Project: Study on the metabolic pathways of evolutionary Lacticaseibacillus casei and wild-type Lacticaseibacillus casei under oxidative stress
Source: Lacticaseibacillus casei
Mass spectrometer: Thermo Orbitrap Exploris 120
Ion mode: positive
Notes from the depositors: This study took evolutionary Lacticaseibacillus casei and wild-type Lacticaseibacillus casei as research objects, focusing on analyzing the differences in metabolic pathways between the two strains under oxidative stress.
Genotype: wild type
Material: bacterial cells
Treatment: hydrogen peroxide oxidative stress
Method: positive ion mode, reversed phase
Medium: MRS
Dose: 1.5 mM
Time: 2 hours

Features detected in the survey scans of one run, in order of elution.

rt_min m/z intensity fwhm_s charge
6.47 605.425 3.1e6 2 1
6.47 790.996 3.1e6 12 2
6.47 789.522 2.1e6 13 -
6.48 556.442 7.8e6 3 1
6.48 744.493 4.0e6 13 2
6.48 833.047 3.1e6 13 -
6.48 666.537 2.0e6 17 -
6.48 445.368 6.0e6 28 1
6.48 789.020 3.6e6 12 -
6.48 561.397 3.3e6 3 1
6.49 768.983 3.3e6 12 2
6.50 512.416 8.6e6 3 1
6.50 517.371 3.8e6 2 1
6.50 665.533 4.3e6 22 -
6.50 722.981 2.5e6 12 -
6.50 767.509 2.0e6 12 -
6.51 468.390 7.4e6 2 1
6.51 473.345 4.1e6 2 1
6.51 299.258 1.3e7 6 1
6.51 746.970 3.1e6 12 2
6.51 724.957 2.5e6 11 1
6.52 424.363 6.6e6 3 1
6.52 429.319 4.8e6 2 1
6.52 722.479 3.1e6 14 -
6.52 452.395 2.7e6 2 1
6.53 380.337 5.1e6 2 1
6.53 758.570 3.9e6 76 -
6.53 385.293 3.4e6 3 1
6.53 336.311 3.1e6 2 1
6.53 363.311 3.0e6 2 1
6.53 341.266 2.9e6 2 -
6.53 319.284 2.8e6 2 1
6.53 700.968 2.6e6 12 -
6.53 408.368 2.1e6 3 -
6.53 601.519 2.0e6 67 -
6.54 518.457 2.0e6 19 -
6.54 700.466 2.7e6 13 1
6.54 678.453 2.0e6 13 -
6.55 352.321 2.2e6 3 1
6.59 689.612 4.0e6 38 1
6.59 642.443 2.6e6 4 2
6.59 679.548 2.1e6 23 1
6.60 411.362 7.7e6 31 -
6.60 414.381 4.9e6 27 -
6.60 760.585 3.4e6 71 1
6.60 798.594 2.4e6 4 -
6.60 716.640 2.6e6 33 -
6.60 939.589 2.0e6 10 -
6.61 688.608 7.9e6 54 -
6.61 412.365 2.6e6 25 -
6.62 917.577 2.9e6 12 -
6.62 936.610 2.3e6 10 2
6.63 413.378 1.4e7 31 -
6.63 895.061 2.9e6 12 -
6.64 620.430 3.4e6 5 2
6.64 754.568 2.3e6 5 1
6.64 917.075 2.7e6 10 1
6.65 892.584 3.7e6 13 -
6.65 914.597 2.8e6 12 1
6.65 939.088 2.3e6 9 1
6.65 622.907 2.2e6 4 2
6.66 562.426 5.4e6 17 -
6.66 380.316 4.5e6 3 1
6.66 870.570 4.5e6 12 -
6.66 73.065 3.3e6 2 -
6.66 915.099 3.0e6 11 -
6.67 893.086 3.5e6 11 2
6.68 598.416 5.2e6 4 2
6.68 871.073 4.2e6 12 -
6.68 895.563 2.9e6 10 -
6.68 849.561 2.5e6 14 -
6.68 614.484 2.2e6 7 -
6.68 600.894 3.1e6 4 2
6.68 873.048 3.7e6 12 1
6.69 851.537 3.6e6 13 -
6.69 654.332 3.3e6 3 1
6.69 637.306 2.5e6 2 1
6.69 682.364 2.3e6 3 1
6.69 829.022 3.9e6 13 2
6.69 871.575 2.4e6 11 -
6.70 570.458 2.5e6 7 1
6.70 804.531 5.5e6 12 -
6.70 848.558 5.3e6 12 2
6.70 851.035 4.1e6 11 1
6.70 602.457 3.5e6 58 -
6.70 807.511 3.5e6 12 2
6.71 826.544 5.4e6 13 2
6.71 873.551 4.2e6 12 -
6.71 395.368 3.4e6 22 -
6.71 824.574 2.7e6 7 1
6.71 563.429 2.2e6 17 1
6.71 868.600 2.1e6 6 -
6.71 473.318 7.7e6 5 1
6.71 578.881 3.9e6 4 2
6.71 761.007 3.4e6 14 -
6.71 818.672 2.7e6 29 -
6.72 576.403 6.5e6 4 2
6.72 518.376 4.7e6 5 1
6.72 783.020 4.2e6 14 -
6.72 615.498 2.4e6 31 1
6.72 490.344 2.2e6 7 -
6.74 784.996 3.3e6 14 2
6.74 805.033 4.4e6 12 -
6.74 300.290 2.1e6 4 -
6.75 782.519 4.6e6 13 -
6.75 741.473 3.2e6 13 -
6.75 780.547 2.8e6 7 -
6.75 807.009 4.1e6 13 -
6.75 762.983 3.2e6 12 2
6.76 554.390 6.5e6 6 2
6.76 556.868 4.9e6 5 2
6.77 760.506 4.6e6 13 -
6.77 738.493 3.6e6 14 2
6.77 736.521 2.9e6 7 -
6.77 805.535 2.4e6 13 -
6.77 540.535 2.3e6 21 -
6.77 783.523 2.0e6 12 -
6.78 692.494 2.1e6 7 -
6.78 684.453 2.1e6 3 1
6.78 716.981 2.2e6 14 -
6.79 428.316 4.3e6 3 1
6.79 526.431 2.7e6 8 -
6.79 718.957 2.0e6 13 -
6.79 532.376 4.9e6 9 -
6.79 534.855 4.5e6 6 2
6.79 682.634 3.9e6 58 -
6.79 662.440 3.9e6 3 2
6.79 482.405 2.9e6 8 1
6.79 622.448 2.1e6 4 1
6.79 697.448 2.0e6 10 1
6.80 740.970 2.7e6 13 -
6.80 664.918 2.3e6 3 2
6.81 532.878 3.0e6 10 -
6.81 716.479 2.6e6 13 -
6.81 640.427 6.4e6 3 2
6.81 438.379 2.3e6 8 -
6.82 642.905 3.7e6 3 2
6.83 600.432 2.1e6 5 2
6.83 618.414 1.1e7 3 2
6.83 620.891 6.3e6 3 2
6.83 394.331 1.1e7 3 1
6.84 587.887 2.0e6 3 2
6.85 596.400 1.4e7 3 2
6.85 598.878 9.4e6 3 2
6.85 664.456 2.3e6 4 2
6.86 512.841 3.2e6 7 -
6.86 580.896 2.2e6 5 2
6.87 576.865 1.3e7 3 2
6.87 958.668 8.5e6 7 1
6.87 578.419 4.0e6 5 2
6.87 642.443 2.7e6 3 2
6.87 565.874 2.6e6 3 2
6.87 579.343 3.0e6 3 2
6.88 963.623 4.5e6 5 1
6.88 557.330 3.1e6 3 2
6.89 464.358 6.8e6 3 1
6.89 469.313 4.4e6 3 1
6.89 543.861 3.3e6 3 2
6.89 618.518 2.8e6 37 -
6.89 337.274 2.7e6 40 -
6.89 622.907 2.5e6 3 1
6.90 556.405 4.4e6 3 2
6.90 620.429 4.1e6 3 2
6.90 431.353 3.0e6 21 -
6.90 532.839 1.3e7 3 2
6.90 919.596 6.1e6 6 1
6.90 558.883 2.9e6 4 2
6.90 513.341 2.1e6 8 2
6.90 915.645 5.7e6 6 1
6.90 521.848 3.6e6 3 2
6.90 656.619 3.5e6 54 -
6.90 535.316 3.5e6 3 2
6.91 598.416 6.8e6 3 2
6.91 600.894 4.0e6 3 2
6.91 510.826 7.4e6 3 2
6.92 998.662 6.0e6 3 1
6.92 508.348 5.1e6 3 2
6.92 499.835 2.4e6 3 2
6.92 576.403 7.6e6 3 2
6.92 513.303 2.6e6 3 2
6.93 578.881 4.8e6 3 2
6.94 959.592 1.4e7 3 1
6.94 708.513 2.7e6 48 -
6.94 982.669 2.6e6 3 1
6.95 554.390 1.0e7 3 2
6.96 556.867 6.2e6 3 2
6.96 938.643 4.8e6 3 1
6.96 534.392 3.9e6 5 2
6.96 536.870 2.8e6 4 2
6.96 545.876 2.6e6 3 2
6.96 313.274 5.3e6 59 -
6.96 714.624 3.1e6 22 1
6.97 617.514 6.3e6 37 -
6.97 331.284 2.6e6 31 1
6.97 256.263 2.2e6 4 -
6.97 619.528 2.0e6 54 -
6.97 532.377 1.3e7 3 2
6.97 894.617 4.9e6 3 1
6.97 523.863 3.6e6 3 2
6.97 849.558 2.1e6 3 -
